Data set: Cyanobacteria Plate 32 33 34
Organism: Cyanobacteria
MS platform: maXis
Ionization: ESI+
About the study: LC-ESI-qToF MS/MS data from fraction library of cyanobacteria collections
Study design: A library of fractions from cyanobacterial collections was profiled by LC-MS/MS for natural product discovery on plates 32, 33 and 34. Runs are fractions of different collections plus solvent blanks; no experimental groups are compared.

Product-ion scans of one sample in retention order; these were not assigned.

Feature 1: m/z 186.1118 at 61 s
102.9265 0.069; 106.9811 0.082; 115.9865 0.082; 116.9082 0.119; 116.9810 0.117; 118.9082 0.121; 120.9250 0.097; 123.9911 0.130; 124.9905 0.546; 125.9885 0.164; 126.9897 0.197; 133.9966 0.143; 136.9192 0.338; 137.9269 0.234; 138.9154 0.085; 138.9321 0.105; 139.9232 0.103; 140.9293 0.073; 144.9884 0.183; 145.9877 0.415; 146.9864 0.124; 147.9831 0.121; 151.9413 0.076; 152.9525 0.091; 153.9577 0.626; 154.9529 0.108; 154.9613 0.078; 154.9930 1.000; 155.9532 0.234; 155.9900 0.567; 156.9890 0.165; 166.9398 0.072; 167.9379 0.328; 169.9331 0.072; 180.9257 0.077; 182.9446 0.236

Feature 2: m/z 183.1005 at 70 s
102.9476 0.094; 105.9813 0.058; 114.9877 0.131; 116.9105 0.192; 123.9913 0.252; 124.9881 0.103; 133.9916 0.077; 134.9189 0.210; 137.9772 0.048; 140.0525 0.066; 143.9882 0.131; 144.9869 1.000; 145.9878 0.074; 150.9503 0.095; 152.9292 0.066; 153.9921 0.082; 154.9932 0.174; 155.9937 0.055; 165.0889 0.074; 167.9508 0.102; 168.9612 0.194

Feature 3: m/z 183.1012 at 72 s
105.9807 0.125; 114.9150 0.055; 114.9849 0.297; 116.9084 0.149; 116.9788 0.055; 121.0643 0.054; 123.0790 0.081; 123.9912 0.333; 124.9886 0.102; 125.0701 0.082; 134.9201 0.412; 144.9873 1.000; 145.9866 0.119; 146.9813 0.059; 150.9506 0.193; 152.9305 0.125; 153.9645 0.060; 153.9910 0.154; 154.9897 0.137; 166.9639 0.125; 167.9553 0.130; 168.9614 0.192

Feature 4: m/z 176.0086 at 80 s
97.9947 0.288; 101.0010 0.061; 106.9993 0.311; 108.9976 0.063; 116.0047 1.000; 117.0045 0.112; 120.0026 0.060; 125.0103 0.210; 137.0002 0.206; 146.0066 0.387; 147.0057 0.047

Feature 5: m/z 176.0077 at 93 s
97.9944 0.054; 99.9908 0.062; 101.0047 0.079; 106.9993 0.220; 107.9978 0.092; 116.0050 1.000; 117.0032 0.096; 125.0091 0.177; 126.0053 0.045; 136.9998 0.099; 137.9985 0.052; 140.0098 0.078; 146.0049 0.409; 147.0051 0.128; 150.0005 0.094

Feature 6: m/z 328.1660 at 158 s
116.0519 0.052; 132.0807 0.094; 133.0767 0.116; 160.0760 0.209; 178.0877 0.130; 223.1230 0.194; 224.1230 0.086; 280.1407 0.081; 328.1647 1.000

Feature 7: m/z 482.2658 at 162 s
121.0646 0.046; 267.1190 0.085; 336.1152 0.044; 339.1689 0.064; 351.2128 0.048; 353.2252 0.068; 360.1577 0.096; 383.2242 0.062; 409.2605 0.070; 426.2802 0.086; 436.2708 0.057; 454.2672 0.138; 480.2646 0.096; 482.2647 1.000

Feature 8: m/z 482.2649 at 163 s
172.0980 0.048; 265.1468 0.053; 287.1378 0.044; 317.1593 0.062; 321.2027 0.042; 337.1895 0.051; 339.1747 0.075; 360.1566 0.125; 361.1582 0.045; 367.2363 0.061; 464.2476 0.090; 480.2489 0.048; 482.2640 1.000

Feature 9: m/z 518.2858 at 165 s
109.1050 0.054; 160.0655 0.061; 180.0859 0.057; 201.0641 0.060; 207.0794 0.058; 225.0994 0.096; 230.0820 0.070; 237.1041 0.102; 246.1104 0.055; 247.1308 0.054; 249.1367 0.057; 251.1164 0.055; 255.1074 0.098; 268.1188 0.074; 276.1271 0.087; 283.1410 0.055; 284.1422 0.065; 322.1372 0.062; 325.1861 0.057; 328.1555 0.070; 338.1459 0.056; 338.1701 0.055; 339.1689 0.065; 369.1839 0.092; 370.1830 0.073; 384.1893 0.083; 387.1930 0.080; 415.1886 0.066; 482.2611 0.061; 485.2539 0.070; 486.3018 0.057; 499.2677 0.058; 500.2722 0.131; 502.2890 0.080; 516.2698 0.567; 518.2872 1.000

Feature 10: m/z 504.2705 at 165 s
159.0813 0.108; 187.0511 0.074; 193.0585 0.126; 201.0755 0.072; 206.0727 0.091; 234.0940 0.075; 235.1056 0.067; 242.1172 0.084; 244.1001 0.070; 262.1118 0.084; 264.0987 0.073; 271.1442 0.076; 273.1178 0.070; 307.1528 0.149; 308.1596 0.222; 320.1258 0.137; 326.1440 0.068; 332.1596 0.091; 334.1397 0.171; 335.1420 0.193; 336.1517 0.083; 356.2028 0.082; 358.1695 0.075; 365.2197 0.079; 374.2098 0.101; 375.1933 0.084; 384.1874 0.073; 404.1953 0.072; 470.2671 0.078; 472.2416 0.242; 474.2550 0.078; 484.2860 0.104; 488.2751 0.145; 502.2569 0.213; 502.2875 0.333; 504.2690 1.000

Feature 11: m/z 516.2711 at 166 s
159.0519 0.042; 173.1259 0.056; 185.1086 0.045; 189.1021 0.044; 213.0654 0.054; 213.1001 0.051; 216.0895 0.043; 217.0616 0.043; 227.1173 0.057; 239.1181 0.096; 255.1128 0.085; 255.1486 0.044; 261.1190 0.044; 267.1124 0.076; 267.1507 0.043; 298.1444 0.060; 299.1730 0.043; 304.1651 0.061; 306.1272 0.049; 319.1458 0.043; 326.1718 0.056; 347.1519 0.045; 348.1513 0.066; 370.1748 0.068; 399.1915 0.097; 400.1940 0.053; 452.2926 0.043; 482.2633 0.074; 484.2441 0.115; 486.2570 0.194; 487.2602 0.045; 498.2572 0.050; 500.2736 0.068; 501.2731 0.045; 514.2569 0.101; 516.2709 1.000

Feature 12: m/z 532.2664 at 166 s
158.0990 0.074; 159.0688 0.074; 163.1309 0.069; 183.0874 0.065; 189.0664 0.064; 200.0708 0.075; 201.0936 0.063; 204.0902 0.075; 217.0972 0.063; 228.1244 0.086; 237.0952 0.088; 241.0977 0.065; 243.1145 0.077; 251.1106 0.073; 257.0939 0.071; 285.1246 0.065; 291.1585 0.072; 294.1541 0.063; 316.1828 0.067; 320.1554 0.087; 322.1711 0.083; 326.1745 0.067; 336.1775 0.069; 366.1601 0.072; 415.1830 0.065; 416.1880 0.070; 418.1819 0.068; 433.1926 0.069; 482.2299 0.114; 500.2507 0.093; 501.2393 0.080; 502.2896 0.067; 516.2707 0.134; 517.2699 0.065; 530.2800 0.157; 532.2646 1.000

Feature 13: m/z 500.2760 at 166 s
105.0690 0.092; 163.1309 0.090; 185.1129 0.081; 198.0937 0.083; 211.1210 0.091; 212.0923 0.107; 213.1019 0.119; 214.0997 0.085; 215.1128 0.105; 227.1202 0.127; 229.1011 0.097; 237.1058 0.091; 239.1186 0.120; 249.1069 0.082; 252.1438 0.085; 261.1505 0.096; 264.1417 0.091; 267.1532 0.082; 270.0886 0.099; 274.1336 0.083; 284.1216 0.092; 302.1158 0.089; 316.1481 0.103; 320.1373 0.096; 326.1519 0.083; 337.1408 0.083; 339.1705 0.094; 374.2094 0.126; 386.2185 0.096; 442.2764 0.147; 468.2524 0.114; 474.2572 0.136; 482.2749 0.130; 486.3022 0.105; 498.2568 0.100; 500.2756 1.000

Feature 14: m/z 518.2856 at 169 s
185.1147 0.082; 191.0802 0.087; 237.0887 0.083; 240.1519 0.104; 243.1103 0.086; 249.0809 0.081; 255.1489 0.066; 261.1267 0.067; 272.1044 0.067; 282.1571 0.187; 289.1227 0.074; 304.1664 0.108; 319.1487 0.125; 347.1463 0.195; 358.2101 0.123; 367.1631 0.074; 373.1747 0.176; 374.2086 0.162; 375.1892 0.067; 383.2105 0.082; 393.1991 0.111; 397.2323 0.082; 402.2015 0.069; 468.2809 0.103; 484.2417 0.111; 484.2812 0.094; 486.2642 0.303; 487.2743 0.079; 498.2929 0.116; 500.2774 0.139; 502.2846 0.080; 503.2946 0.070; 515.2834 0.076; 516.2677 1.000; 516.3046 0.556; 518.2839 0.959

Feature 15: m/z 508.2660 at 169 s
134.0992 0.096; 158.0980 0.095; 162.0883 0.108; 174.0933 0.087; 185.1259 0.125; 188.1445 0.074; 197.1024 0.093; 200.1055 0.091; 202.0843 0.075; 204.1028 0.080; 213.1212 0.233; 215.1001 0.101; 230.0836 0.094; 240.1497 0.075; 259.1431 0.084; 260.1236 0.135; 261.1292 0.085; 270.1106 0.080; 298.1642 0.083; 314.1595 0.073; 333.1462 0.092; 335.1683 0.079; 343.1940 0.075; 393.1826 0.091; 409.1954 0.092; 410.1966 0.086; 456.2672 0.091; 473.2567 0.074; 474.2614 0.119; 488.1654 0.074; 488.2729 0.097; 488.3219 0.077; 490.2552 0.110; 505.2723 0.105; 506.2784 0.271; 508.2623 1.000

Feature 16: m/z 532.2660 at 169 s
172.0745 0.053; 178.0492 0.051; 185.1185 0.058; 191.1066 0.049; 201.0770 0.053; 201.0997 0.053; 210.1347 0.051; 216.1253 0.073; 217.0616 0.057; 226.0827 0.073; 233.1286 0.049; 254.1232 0.060; 260.1446 0.051; 289.1807 0.051; 292.1364 0.053; 293.1282 0.054; 353.1520 0.049; 360.1846 0.047; 363.1388 0.050; 368.1738 0.049; 379.1723 0.065; 385.1723 0.051; 387.1538 0.048; 402.1726 0.049; 417.1887 0.081; 421.1986 0.073; 422.1851 0.050; 470.2266 0.063; 500.2435 0.166; 501.2410 0.062; 502.2549 0.053; 514.2875 0.058; 530.2619 0.086; 530.2787 0.079; 530.3118 0.099; 532.2663 1.000

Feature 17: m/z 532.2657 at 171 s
119.0871 0.050; 173.1305 0.052; 185.0952 0.060; 185.1180 0.053; 190.0829 0.060; 214.0922 0.052; 227.1204 0.054; 230.1017 0.055; 231.0784 0.054; 247.0717 0.053; 255.1424 0.065; 257.0958 0.064; 285.1255 0.052; 312.1721 0.060; 313.1526 0.061; 332.1544 0.057; 335.1500 0.051; 337.1017 0.063; 337.1973 0.050; 352.2110 0.060; 359.1918 0.081; 364.1535 0.052; 371.1727 0.070; 372.1890 0.072; 385.1797 0.050; 397.2477 0.054; 402.2031 0.053; 416.1886 0.069; 445.2228 0.051; 500.2369 0.260; 501.2449 0.077; 512.2800 0.059; 516.2682 0.104; 530.2714 0.099; 530.3254 0.059; 532.2657 1.000

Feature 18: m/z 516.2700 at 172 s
105.0722 0.104; 150.0833 0.117; 153.0278 0.112; 203.0822 0.148; 225.1223 0.244; 228.1003 0.107; 235.1036 0.110; 236.1000 0.098; 238.0932 0.107; 249.1469 0.114; 253.1199 0.177; 281.1188 0.118; 285.0815 0.111; 287.1418 0.118; 292.1279 0.188; 294.2138 0.107; 304.1641 0.230; 310.1213 0.109; 319.1490 0.101; 320.1209 0.226; 346.1763 0.104; 351.1634 0.190; 357.1802 0.109; 386.1672 0.111; 397.2348 0.099; 400.1847 0.136; 414.1981 0.127; 438.1800 0.225; 456.2450 0.247; 468.2429 0.108; 482.2664 0.136; 484.2442 0.218; 485.2532 0.112; 500.2393 0.101; 514.2590 0.282; 516.2709 1.000

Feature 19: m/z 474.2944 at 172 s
105.0676 0.097; 133.1063 0.066; 140.0529 0.089; 171.1134 0.075; 185.1204 0.067; 228.1355 0.047; 231.0705 0.064; 231.1443 0.046; 233.1264 0.070; 264.0966 0.074; 275.0898 0.067; 283.1540 0.066; 289.1689 0.075; 304.1656 0.264; 305.1707 0.178; 306.1803 0.077; 308.1601 0.133; 316.1515 0.048; 316.1910 0.063; 342.1729 0.069; 344.1965 0.048; 358.2094 0.061; 359.2188 0.285; 414.2805 0.046; 416.2490 0.097; 424.2588 0.115; 442.2699 0.228; 443.2694 0.054; 444.2655 0.059; 458.2589 0.049; 471.2609 0.059; 471.3029 0.057; 472.2071 0.047; 472.2383 0.075; 472.2803 0.160; 474.2957 1.000

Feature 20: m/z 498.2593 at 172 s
105.0751 0.060; 186.1147 0.056; 189.1221 0.074; 223.1226 0.086; 224.1103 0.102; 225.1292 0.071; 240.1208 0.078; 261.1196 0.085; 268.1435 0.060; 304.1605 0.090; 319.1523 0.078; 321.1545 0.058; 327.1617 0.056; 328.1291 0.063; 337.1893 0.065; 348.1245 0.054; 349.1547 0.069; 353.1871 0.080; 365.1801 0.074; 366.1720 0.070; 367.1935 0.072; 368.1491 0.069; 369.1867 0.064; 372.1648 0.072; 456.2846 0.067; 464.2503 0.083; 466.2226 0.084; 468.2798 0.059; 470.2655 0.246; 471.2664 0.123; 478.2643 0.094; 480.2430 0.080; 481.2159 0.067; 484.2781 0.134; 496.2422 0.078; 498.2581 1.000

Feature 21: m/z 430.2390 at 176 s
105.0694 0.037; 107.0881 0.030; 163.0735 0.049; 207.1358 0.033; 215.0707 0.046; 223.0925 0.066; 224.1238 0.029; 238.1087 0.044; 264.1378 0.028; 342.1750 0.027; 367.1711 0.062; 368.1802 0.092; 392.1598 0.034; 409.2518 0.047; 410.1667 0.032; 411.1812 0.031; 428.2191 0.102; 430.2383 1.000

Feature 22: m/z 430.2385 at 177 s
105.0682 0.079; 128.0713 0.049; 137.0942 0.052; 140.0566 0.093; 149.1012 0.106; 153.0925 0.049; 167.1135 0.049; 168.0771 0.080; 183.0842 0.059; 223.0929 0.063; 247.0982 0.053; 293.1573 0.049; 341.1794 0.048; 413.2009 0.078; 428.2126 0.094; 428.3001 0.059; 430.2373 1.000

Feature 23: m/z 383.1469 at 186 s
98.0064 0.075; 107.0738 0.044; 133.0257 0.050; 140.0540 0.123; 143.0833 0.043; 148.0761 0.042; 163.1129 0.071; 171.0797 0.039; 171.1119 0.069; 189.0944 0.041; 193.0867 0.053; 193.1210 0.056; 195.0688 0.067; 199.1084 0.062; 205.1213 0.051; 210.0957 0.042; 211.1290 0.070; 222.1078 0.039; 240.1077 0.037; 301.1453 0.059; 322.1693 0.040; 364.0839 0.042; 365.0803 0.046; 381.1770 0.048; 381.2243 0.094; 381.2677 0.047; 383.1456 1.000

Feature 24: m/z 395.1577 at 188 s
98.0047 0.032; 99.0110 0.038; 109.0655 0.021; 112.0212 0.028; 124.0213 0.025; 125.0597 0.032; 131.0870 0.027; 139.0379 0.023; 140.0527 1.000; 141.0563 0.072; 142.0483 0.044; 143.0818 0.027; 147.0822 0.020; 148.0809 0.021; 153.0537 0.059; 157.0796 0.064; 159.1138 0.026; 168.0773 0.105; 173.1290 0.023; 181.0879 0.032; 183.0581 0.061; 197.0783 0.029; 223.0969 0.052; 225.1271 0.028; 239.0836 0.207; 240.0887 0.031; 241.0890 0.033; 256.1110 0.033; 257.1192 0.021; 303.1640 0.023; 335.1848 0.101; 347.1818 0.033; 365.1893 0.021; 379.2101 0.061; 393.2491 0.024; 395.1581 0.442

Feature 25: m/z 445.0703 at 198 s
98.0056 0.035; 99.0136 0.020; 99.0437 0.034; 122.9761 0.050; 123.0428 0.020; 124.9734 0.027; 140.0530 1.000; 141.0542 0.103; 142.0479 0.054; 151.0768 0.025; 157.0791 0.060; 159.0563 0.037; 170.9527 0.023; 179.0707 0.027; 187.0521 0.035; 335.1420 0.036; 389.0852 0.043; 407.0966 0.108; 408.1006 0.038; 409.0924 0.106; 425.0616 0.069; 426.0654 0.024; 427.0566 0.091; 428.0662 0.028; 429.0592 0.033; 443.0724 0.376; 445.0702 0.635

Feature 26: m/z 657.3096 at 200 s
135.0802 0.071; 155.0718 0.097; 387.2114 0.081; 413.1780 0.080; 422.1714 0.068; 654.3020 0.046; 655.3430 0.075; 655.3998 0.088; 657.3091 1.000

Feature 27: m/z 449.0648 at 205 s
98.0051 0.054; 112.0215 0.035; 122.9768 0.023; 123.0419 0.034; 124.9725 0.064; 125.0296 0.022; 126.9697 0.079; 140.0528 1.000; 141.0553 0.198; 142.0483 0.180; 143.0490 0.035; 152.1044 0.022; 152.9680 0.023; 157.0781 0.210; 158.0822 0.037; 159.0744 0.053; 171.0392 0.035; 183.0585 0.141; 184.0600 0.036; 185.0566 0.057; 190.9414 0.034; 199.0357 0.031; 237.1058 0.094; 238.1065 0.025; 239.1063 0.025; 272.9828 0.037; 391.0788 0.026; 392.0816 0.026; 428.0603 0.059; 429.0558 0.349; 430.0591 0.117; 431.0528 0.054; 432.0537 0.022; 446.0736 0.025; 447.0676 0.177; 449.0620 0.103

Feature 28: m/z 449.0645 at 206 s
96.0521 0.034; 98.0051 0.024; 122.9740 0.022; 123.0438 0.048; 124.9733 0.105; 125.0324 0.042; 126.9683 0.045; 140.0532 1.000; 141.0556 0.187; 142.0484 0.174; 151.0800 0.023; 157.0789 0.162; 158.0821 0.047; 159.0781 0.021; 178.0655 0.021; 183.0577 0.153; 184.0609 0.031; 185.0524 0.042; 190.9464 0.036; 199.0311 0.030; 237.1053 0.068; 238.1064 0.024; 272.9813 0.024; 372.2337 0.026; 388.2299 0.034; 392.0878 0.028; 393.0735 0.044; 428.0606 0.044; 429.0550 0.235; 430.0580 0.100; 431.0493 0.093; 446.0692 0.044; 446.2279 0.036; 447.0659 0.126; 447.2475 0.034; 449.0707 0.055

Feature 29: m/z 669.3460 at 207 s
129.0687 0.017; 209.1442 0.016; 247.1058 0.016; 249.1518 0.027; 265.1137 0.022; 273.1214 0.030; 284.1233 0.018; 289.1528 0.033; 335.1588 0.080; 337.1693 0.016; 356.1470 0.016; 364.1853 0.051; 387.2198 0.032; 388.1794 0.030; 406.1904 0.016; 408.2103 0.033; 409.2083 0.025; 432.2064 0.021; 450.2193 0.037; 455.2171 0.040; 505.2572 0.017; 506.2658 0.016; 511.2471 0.028; 522.2774 0.034; 549.2901 0.147; 550.2922 0.070; 581.2952 0.031; 582.3047 0.017; 625.3182 0.113; 626.3203 0.039; 631.3596 0.047; 641.3526 0.035; 667.3735 0.023; 669.3482 1.000

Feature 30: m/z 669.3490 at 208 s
122.0586 0.014; 169.1374 0.016; 264.1340 0.016; 266.1131 0.020; 273.1203 0.014; 284.1244 0.021; 285.1365 0.014; 289.1544 0.025; 291.1294 0.014; 314.1890 0.014; 320.1613 0.015; 335.1597 0.087; 336.1615 0.015; 345.1628 0.013; 361.2009 0.015; 364.1841 0.046; 365.1893 0.016; 409.2079 0.020; 432.2120 0.036; 450.2224 0.025; 451.2160 0.021; 455.2160 0.030; 505.2595 0.050; 512.2365 0.014; 549.2877 0.134; 550.2968 0.045; 551.3017 0.025; 570.2709 0.016; 581.2943 0.020; 625.3217 0.070; 626.3262 0.033; 630.3515 0.019; 649.3805 0.014; 651.3359 0.015; 667.3563 0.021; 669.3484 1.000

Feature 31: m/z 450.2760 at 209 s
99.0157 0.103; 105.0736 0.046; 112.0199 0.063; 124.9745 0.132; 126.9710 0.162; 140.0525 1.000; 141.0553 0.359; 142.0495 0.363; 143.0536 0.092; 157.0795 0.289; 158.0829 0.162; 159.0750 0.110; 183.0627 0.063; 184.0619 0.099; 185.0556 0.076; 221.1153 0.065; 237.1059 0.068; 238.1083 0.073; 239.0968 0.077; 256.1729 0.075; 268.1451 0.064; 272.9889 0.071; 287.2071 0.043; 295.1435 0.078; 384.1915 0.065; 396.2800 0.056; 422.2806 0.082; 423.2789 0.054; 429.0532 0.084; 430.0580 0.420; 431.0563 0.309; 432.0554 0.043; 448.0698 0.163; 448.2057 0.047; 448.2617 0.066; 450.2725 0.180

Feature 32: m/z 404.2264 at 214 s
94.0638 0.072; 97.0113 0.054; 111.0303 0.061; 117.0711 0.090; 124.0210 0.045; 128.0618 0.051; 152.0511 0.109; 153.0617 0.044; 158.1062 0.055; 159.1151 0.075; 163.1130 0.070; 165.0621 0.043; 166.0679 0.109; 168.0510 0.044; 172.1120 0.073; 173.1333 0.049; 182.0696 0.049; 194.0655 0.064; 208.0796 0.107; 209.0871 0.046; 250.1262 0.112; 268.1004 0.054; 278.1299 0.043; 285.1472 0.075; 345.1045 0.046; 354.1911 0.076; 356.2042 0.093; 370.2249 0.053; 372.2356 1.000; 373.2430 0.197; 386.2206 0.108; 387.2119 0.044; 388.2344 0.292; 389.2284 0.059; 404.2236 0.204

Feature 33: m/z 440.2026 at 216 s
98.0045 0.064; 105.0685 0.030; 106.0690 0.020; 107.0846 0.028; 122.9764 0.182; 123.0435 0.034; 125.0290 0.042; 135.0786 0.022; 140.0530 1.000; 141.0551 0.050; 145.1017 0.051; 152.0488 0.031; 157.0797 0.184; 183.0572 0.111; 192.0826 0.030; 197.0376 0.029; 237.1039 0.128; 268.9909 0.030; 284.1630 0.036; 286.0601 0.025; 389.0837 0.039; 407.0897 0.022; 425.0628 0.284; 426.0609 0.036

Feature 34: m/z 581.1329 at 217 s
100.0001 0.045; 123.0455 0.028; 140.0522 1.000; 141.0542 0.092; 157.0783 0.199; 158.0867 0.040; 183.0562 0.107; 229.0998 0.025; 268.0400 0.034; 306.1820 0.041; 329.0148 0.036; 381.0529 0.042; 407.0443 0.039; 410.0448 0.025; 425.0644 0.117; 426.0643 0.061; 427.0586 0.113; 428.0553 0.033; 429.0571 0.049; 496.1351 0.176; 497.1869 0.042; 498.1330 0.232; 499.1366 0.060; 500.1178 0.056; 506.2621 0.028; 579.3043 0.036; 581.1330 0.169

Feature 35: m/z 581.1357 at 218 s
98.0065 0.025; 140.0533 1.000; 141.0566 0.131; 142.0503 0.057; 157.0790 0.281; 183.0594 0.157; 185.0587 0.024; 218.0373 0.034; 233.0085 0.023; 237.1128 0.055; 268.0403 0.031; 330.0186 0.032; 407.0596 0.036; 407.2252 0.027; 425.0636 0.166; 426.0641 0.048; 427.0650 0.178; 429.0524 0.054; 479.2092 0.040; 496.1371 0.174; 497.1382 0.038; 498.1321 0.240; 499.1401 0.030; 500.1325 0.039; 506.2671 0.036; 546.1312 0.034; 565.1132 0.021; 579.2866 0.032; 581.1354 0.207

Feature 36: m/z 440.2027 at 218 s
98.0050 0.067; 122.9775 0.170; 123.0463 0.071; 125.0300 0.069; 134.0979 0.058; 140.0534 1.000; 141.0528 0.069; 145.0644 0.035; 153.0676 0.038; 157.0786 0.245; 159.0850 0.039; 169.0434 0.078; 179.0686 0.050; 183.0578 0.094; 186.9459 0.035; 190.0598 0.053; 237.1079 0.066; 238.1062 0.071; 284.1619 0.039; 286.0663 0.053; 287.0653 0.046; 388.1544 0.034; 422.2734 0.039; 423.0429 0.035; 425.0628 0.482; 438.2383 0.044

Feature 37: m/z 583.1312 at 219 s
140.0524 1.000; 141.0565 0.096; 157.0790 0.160; 183.0591 0.093; 270.0247 0.056; 324.0512 0.049; 327.0331 0.037; 353.1579 0.051; 375.1724 0.038; 406.1242 0.056; 425.0616 0.093; 426.0648 0.052; 427.0548 0.181; 429.0599 0.040; 479.2080 0.045; 496.1337 0.118; 498.0772 0.041; 498.1323 0.057; 499.1385 0.097; 500.1324 0.050; 506.2582 0.133; 507.2641 0.064; 581.1339 0.249; 581.2731 0.050; 583.1322 0.091

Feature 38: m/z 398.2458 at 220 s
105.0706 0.080; 134.0978 0.188; 135.1020 0.051; 137.0598 0.049; 159.0750 0.029; 202.1235 0.036; 265.1689 0.121; 277.1797 0.076; 351.2137 0.066; 359.2590 0.029; 398.2425 1.000

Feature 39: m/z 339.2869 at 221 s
105.0672 0.051; 135.0793 0.097; 159.0790 0.029; 173.0950 0.127; 174.0984 0.041; 309.1274 0.033; 323.2145 0.033; 339.2881 1.000

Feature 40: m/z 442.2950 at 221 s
95.0835 0.028; 99.0154 0.031; 117.0685 0.035; 119.0834 0.030; 122.9776 0.034; 124.9741 0.058; 125.0285 0.067; 131.0490 0.032; 137.0962 0.024; 140.0526 1.000; 141.0556 0.093; 142.0500 0.040; 157.0808 0.159; 169.0442 0.024; 183.0589 0.132; 184.0594 0.033; 186.1236 0.032; 197.0343 0.026; 217.0866 0.028; 233.0156 0.024; 237.1046 0.090; 241.1603 0.029; 252.9835 0.023; 268.9887 0.026; 270.9875 0.025; 324.2133 0.030; 354.1991 0.042; 375.3473 0.030; 389.0829 0.062; 394.2790 0.044; 407.0470 0.023; 424.2927 0.024; 425.0616 0.263; 426.0650 0.061; 427.0574 0.192; 428.0585 0.027
